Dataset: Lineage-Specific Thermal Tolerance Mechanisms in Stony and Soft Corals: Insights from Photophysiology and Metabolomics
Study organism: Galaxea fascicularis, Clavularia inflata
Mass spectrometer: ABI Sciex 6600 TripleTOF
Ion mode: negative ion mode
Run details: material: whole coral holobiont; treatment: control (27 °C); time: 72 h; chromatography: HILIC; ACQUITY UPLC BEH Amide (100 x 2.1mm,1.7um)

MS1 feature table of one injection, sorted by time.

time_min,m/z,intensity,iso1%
3.10,161.036,1.3e6,-
3.10,524.272,1.3e6,-
3.10,126.031,1.1e6,-
3.10,86.001,1.0e6,-
3.10,263.031,6.8e5,-
3.11,94.925,1.0e7,-
3.11,474.344,7.0e6,25
3.11,524.336,4.6e6,-
3.11,103.015,4.3e6,-
3.11,552.310,3.9e6,32
3.11,133.887,2.9e6,-
3.11,297.040,2.2e6,-
3.11,602.302,1.8e6,-
3.11,255.233,1.5e6,-
3.11,137.011,1.2e6,-
3.11,562.232,1.2e6,-
3.11,205.025,1.0e6,-
3.11,361.125,9.7e5,-
3.11,138.031,8.5e5,-
3.11,429.154,8.1e5,-
3.11,111.031,7.2e5,-
3.11,502.245,6.7e5,-
3.12,157.908,1.0e7,14
3.12,500.278,7.0e6,30
3.12,98.025,4.4e6,-
3.12,273.939,3.4e6,-
3.12,156.912,2.7e6,-
3.12,275.936,2.5e6,-
3.12,114.020,1.7e6,-
3.12,123.902,1.5e6,-
3.12,141.020,1.5e6,-
3.12,294.974,1.4e6,-
3.12,112.923,1.2e6,-
3.12,168.031,1.1e6,-
3.12,161.842,9.0e5,-
3.12,268.948,7.2e5,-
3.12,245.013,6.6e5,-
3.13,99.020,1.3e7,4
3.13,155.911,1.2e7,-
3.13,152.937,3.1e6,-
3.13,182.930,3.1e6,-
3.13,178.927,2.7e6,-
3.13,168.914,2.6e6,-
3.13,100.004,2.4e6,-
3.13,113.036,2.4e6,-
3.13,154.934,2.3e6,-
3.13,180.924,2.0e6,-
3.13,170.911,1.6e6,-
3.13,184.927,1.5e6,-
3.13,139.897,1.5e6,-
3.13,167.837,1.3e6,-
3.13,205.946,1.3e6,-
3.13,209.082,1.1e6,-
3.13,229.971,1.1e6,-
3.13,194.956,1.0e6,-
3.13,231.018,9.8e5,-
3.13,243.029,8.1e5,-
3.13,141.895,7.5e5,-
3.13,163.840,7.5e5,-
3.13,159.966,7.1e5,-
3.13,156.931,6.8e5,-
3.13,187.044,6.4e5,-
3.14,136.892,7.6e6,-
3.14,87.020,6.9e6,-
3.14,176.981,3.5e6,14
3.14,192.959,3.2e6,-
3.14,246.990,1.7e6,-
3.14,169.834,1.5e6,-
3.14,248.987,1.4e6,-
3.14,230.997,1.2e6,-
3.14,227.997,1.1e6,-
3.14,171.832,8.1e5,-
3.14,159.845,7.4e5,-
3.14,195.041,6.6e5,-
3.15,135.895,2.8e6,-
3.15,436.284,2.0e6,-
3.15,522.393,9.0e5,-
3.17,155.866,1.3e6,-
3.17,226.972,1.2e6,-
3.17,256.946,1.1e6,-
3.17,136.976,9.8e5,-
3.17,124.003,7.1e5,-
3.18,107.025,1.3e7,6
3.18,151.015,1.1e7,6
3.18,276.995,4.3e6,16
3.18,412.986,2.9e6,-
3.18,292.973,2.5e6,-
3.18,279.970,2.3e6,-
3.18,153.067,2.3e6,-
3.18,216.987,2.2e6,-
3.18,655.519,2.1e6,39
3.18,434.968,1.9e6,-
3.18,142.041,1.5e6,-
3.18,153.869,1.4e6,-
3.18,268.929,1.1e6,-
3.18,582.414,1.1e6,-
3.18,428.964,1.1e6,-
3.18,302.986,9.2e5,-
3.18,120.032,6.9e5,-
3.18,191.007,6.6e5,-
3.19,508.378,2.3e6,40
3.21,551.383,1.3e7,30
3.21,544.354,7.0e6,28
3.21,120.057,2.5e6,-
3.21,124.052,2.4e6,-
3.21,117.021,2.3e6,-
3.21,506.362,2.2e6,26
3.21,476.351,1.6e6,-
3.21,423.288,1.4e6,-
3.21,139.051,7.1e5,-
3.21,71.279,6.5e5,-
3.22,99.020,1.3e7,-
3.22,79.030,8.3e6,-
3.22,93.009,7.5e6,-
3.22,89.015,6.2e6,-
3.22,627.488,2.9e6,42
3.22,105.046,2.9e6,-
3.22,580.399,2.9e6,33
3.22,174.044,9.9e5,-
3.22,133.041,8.0e5,-
3.22,629.503,7.6e5,-
3.22,149.036,7.6e5,-
3.22,133.016,6.5e5,-
3.23,480.346,1.1e7,28
3.23,87.020,6.9e6,-
3.23,554.383,5.7e6,35
3.23,109.041,2.6e6,-
3.23,500.279,2.3e6,35
3.23,537.368,2.2e6,40
3.23,299.034,2.1e6,-
3.23,213.026,1.7e6,-
3.23,530.339,1.3e6,-
3.23,86.025,1.3e6,-
3.23,462.336,1.3e6,-
3.23,427.138,7.2e5,-
3.23,117.046,6.7e5,-
3.24,82.041,5.2e6,-
3.24,229.003,1.6e6,-
3.24,94.005,7.3e5,-
3.24,566.383,6.7e5,-
3.25,486.250,2.3e6,-
3.25,939.512,7.0e5,-
3.27,106.041,1.1e7,-
3.27,115.051,2.6e6,-
3.27,540.368,2.0e6,25
3.27,104.025,1.1e6,-
3.27,523.352,6.9e5,-
3.28,478.294,5.2e6,27
3.28,192.030,1.7e6,-
3.28,480.311,1.1e6,-
3.28,86.001,8.8e5,-
3.29,160.025,1.6e6,-
3.29,434.305,1.1e6,-
3.31,135.020,7.9e6,7
3.31,136.052,1.2e6,-
3.31,132.057,1.0e6,-
3.32,452.315,6.1e6,29
3.32,425.375,5.0e6,28
3.32,671.514,3.6e6,38
3.32,143.071,9.2e5,-
3.33,119.036,2.0e6,-
3.33,118.965,2.0e6,-
3.33,164.047,8.2e5,-
3.33,264.055,7.3e5,-
3.33,183.068,7.0e5,-
3.34,657.498,1.2e7,39
3.34,486.250,8.1e6,29
3.34,120.009,4.0e6,-
3.34,308.089,3.6e6,-
3.34,528.261,2.3e6,-
3.34,166.051,2.1e6,-
3.34,303.233,2.0e6,-
3.34,195.067,1.7e6,-
3.34,284.078,1.7e6,-
3.34,191.046,1.4e6,-
3.34,238.036,1.3e6,-
3.34,237.089,1.2e6,-
3.34,177.067,9.4e5,-
3.34,240.088,8.7e5,-
3.34,290.115,7.5e5,-
3.34,107.044,6.8e5,-
3.34,121.041,6.8e5,-
3.34,189.067,6.5e5,-
3.35,411.359,3.4e6,21
3.35,643.483,1.7e6,40
3.35,438.299,1.4e6,-
3.35,103.030,7.5e5,-
3.38,397.344,8.5e6,24
3.39,75.009,8.4e6,-
3.39,301.042,8.4e5,-
3.40,134.036,2.4e6,-
3.40,258.955,8.2e5,-
3.41,907.571,2.1e6,64
3.42,479.326,1.1e6,-
3.42,494.222,6.8e5,-
3.42,893.555,6.5e5,-
3.43,309.102,1.3e6,-
3.43,879.540,1.1e6,59
3.43,725.376,9.4e5,-
3.44,450.336,7.0e6,29
3.44,87.009,4.2e6,-
3.45,230.024,7.2e5,-
3.45,229.181,6.5e5,-
3.46,256.023,3.6e6,9
3.47,436.320,1.3e6,-
3.47,259.013,1.1e6,-
3.47,112.004,8.4e5,-
3.49,306.120,9.4e6,14
3.49,231.088,1.6e6,-
3.50,190.036,1.7e6,-
3.50,196.029,9.2e5,-
3.51,82.030,3.7e6,-
3.51,96.057,1.2e6,-
3.51,912.606,9.6e5,-
3.52,99.020,1.2e7,-
3.52,486.250,3.4e6,32
3.52,303.233,2.0e6,-
3.52,181.034,1.6e6,-
3.52,128.892,1.3e6,-
3.52,120.009,1.0e6,-
3.53,87.020,6.4e6,-
3.53,653.376,1.6e6,-
3.54,94.981,3.1e6,-
3.54,236.991,2.8e6,16
3.54,245.078,2.0e6,-
3.54,415.146,2.0e6,-
3.54,671.329,1.9e6,-
3.55,673.345,5.9e6,39
3.55,397.135,2.0e6,15
3.55,733.366,1.1e6,-
3.55,699.360,1.0e6,-
3.55,79.957,8.6e5,-
3.55,709.323,6.5e5,-
3.56,264.037,9.3e5,-
3.56,280.014,8.1e5,-
3.56,78.035,7.8e5,-
3.60,469.402,1.5e6,-
3.61,87.020,6.4e6,-
3.61,151.026,8.9e5,-
3.61,467.386,8.9e5,-
3.62,455.386,6.0e6,29
3.62,325.108,4.6e6,14
3.63,465.370,1.6e6,-
3.64,564.368,1.2e7,35
3.64,82.041,5.0e6,-
3.64,82.030,3.8e6,-
3.64,449.304,2.4e6,23
3.64,130.889,1.4e6,-
3.64,267.047,9.3e5,-
3.64,423.288,8.3e5,-
3.65,87.009,4.1e6,-
3.65,241.119,3.3e6,-
3.65,333.073,3.1e6,20
3.65,599.359,1.0e6,-
3.65,157.908,1.0e6,-
3.65,583.382,8.4e5,-
3.65,317.078,7.8e5,-
3.65,229.083,7.2e5,-
3.66,110.036,6.0e6,-
3.66,550.352,3.2e6,30
3.66,128.892,1.7e6,-
3.66,155.911,1.4e6,-
3.66,182.930,1.2e6,-
3.66,256.023,7.1e5,-
3.66,209.949,6.6e5,-
3.67,87.020,6.4e6,-
3.67,439.354,2.6e6,-
3.70,536.336,1.7e6,-
3.70,191.056,1.2e6,-
3.70,121.052,8.8e5,-
3.71,82.041,5.3e6,-
3.72,240.135,1.1e6,-
3.72,571.328,7.3e5,-
3.73,250.120,1.4e6,-
3.74,229.131,1.1e6,-
3.74,411.323,6.7e5,-
3.75,267.074,4.7e6,11
3.75,196.029,1.2e6,-
3.76,399.323,1.0e7,26
3.76,87.020,5.9e6,-
3.76,204.078,6.6e5,-
3.78,114.056,9.1e5,-
3.78,439.304,7.0e5,-
3.78,231.062,6.5e5,-
3.81,103.015,3.3e6,-
3.82,187.010,2.8e6,16
3.83,202.988,2.5e6,-
3.83,344.999,9.0e5,-
3.84,82.030,3.3e6,-
3.85,112.015,3.5e6,-
3.85,481.294,8.1e5,27
3.86,99.020,1.1e7,-
3.88,152.039,4.1e6,-
3.88,472.235,1.0e6,-
3.89,181.062,1.4e6,-
3.90,96.046,7.8e5,-
3.92,137.072,7.9e5,-
3.93,194.906,9.0e5,-
3.94,116.929,2.8e6,-
3.94,423.288,1.9e6,27
3.95,510.321,4.9e6,25
3.96,82.030,3.4e6,-
3.96,599.321,1.1e6,-
3.96,160.041,9.4e5,-
3.98,231.062,1.3e6,-
3.98,191.020,9.8e5,-
3.99,99.020,1.2e7,-
3.99,136.991,6.9e6,7
3.99,79.030,6.2e6,-
3.99,80.965,3.1e6,-
3.99,279.003,2.8e6,16
3.99,239.071,2.7e6,-
3.99,152.039,2.5e6,-
3.99,294.981,1.9e6,-
3.99,169.062,1.3e6,-
3.99,197.013,1.2e6,-
3.99,356.981,1.2e6,-
3.99,259.061,9.8e5,-
3.99,436.992,9.6e5,-
3.99,79.957,6.7e5,-
4.00,232.042,3.1e6,-
4.00,353.139,8.8e5,-
4.00,585.341,7.2e5,-
4.01,91.030,1.1e7,-
4.01,201.021,7.9e5,-
4.03,216.998,1.0e6,-
4.04,405.278,1.4e7,-
4.04,303.233,1.2e7,-
4.04,240.028,1.1e7,-
4.04,166.051,1.1e7,-
4.04,209.057,1.0e7,-
4.04,118.005,1.0e7,-
4.04,156.067,9.0e6,-
4.04,160.842,8.3e6,-
4.04,162.839,8.1e6,-
4.04,235.073,7.6e6,-
4.04,166.015,7.3e6,-
4.04,124.040,6.9e6,-
4.04,80.917,6.7e6,-
4.04,308.089,6.7e6,-
4.04,284.078,6.4e6,-
4.04,87.009,6.3e6,-
4.04,78.919,6.3e6,-
4.04,134.000,6.2e6,-
4.04,142.051,5.7e6,-
4.04,134.895,5.5e6,-
4.04,240.088,5.4e6,-
4.04,201.802,5.3e6,-
4.04,205.000,5.2e6,-
4.04,167.036,5.2e6,-
4.04,165.067,5.2e6,-
4.04,528.261,5.0e6,-
4.04,223.036,4.9e6,-
4.04,290.115,4.2e6,-
4.04,242.067,4.1e6,-
4.04,106.005,4.0e6,-
4.04,92.928,3.9e6,-
4.04,238.036,3.9e6,-
4.04,97.029,3.9e6,-
4.04,176.981,3.7e6,-
4.04,140.035,3.7e6,-
4.04,121.004,3.6e6,-
4.04,177.067,3.6e6,-
4.04,242.025,3.6e6,-
4.04,191.046,3.6e6,-
4.04,170.046,3.3e6,-
4.04,109.004,3.3e6,-
4.04,237.088,3.3e6,-
4.04,192.030,3.2e6,-
4.04,213.077,3.1e6,-
4.04,151.051,3.0e6,-
4.04,161.046,2.9e6,-
4.04,183.031,2.9e6,-
4.04,385.125,2.8e6,-
4.04,223.073,2.8e6,-
4.04,337.104,2.6e6,-
4.04,94.925,2.6e6,-
4.04,298.093,2.6e6,-
4.04,126.056,2.6e6,-
4.04,192.959,2.6e6,-
4.04,194.046,2.5e6,-
4.04,113.024,2.5e6,-
4.04,154.051,2.4e6,-
4.04,193.816,2.4e6,-
4.04,110.025,2.3e6,-
4.04,390.131,2.2e6,-
4.04,155.002,2.2e6,-
4.04,238.072,2.1e6,-
4.04,177.031,2.1e6,-
4.04,198.041,2.0e6,-
4.04,136.892,2.0e6,-
4.04,233.057,1.9e6,-
4.04,164.836,1.9e6,-
4.04,138.056,1.8e6,-
4.04,146.000,1.8e6,-
4.04,71.014,1.8e6,-
4.04,163.051,1.8e6,-
4.04,152.035,1.8e6,-
4.04,132.868,1.7e6,-
4.04,257.819,1.7e6,-
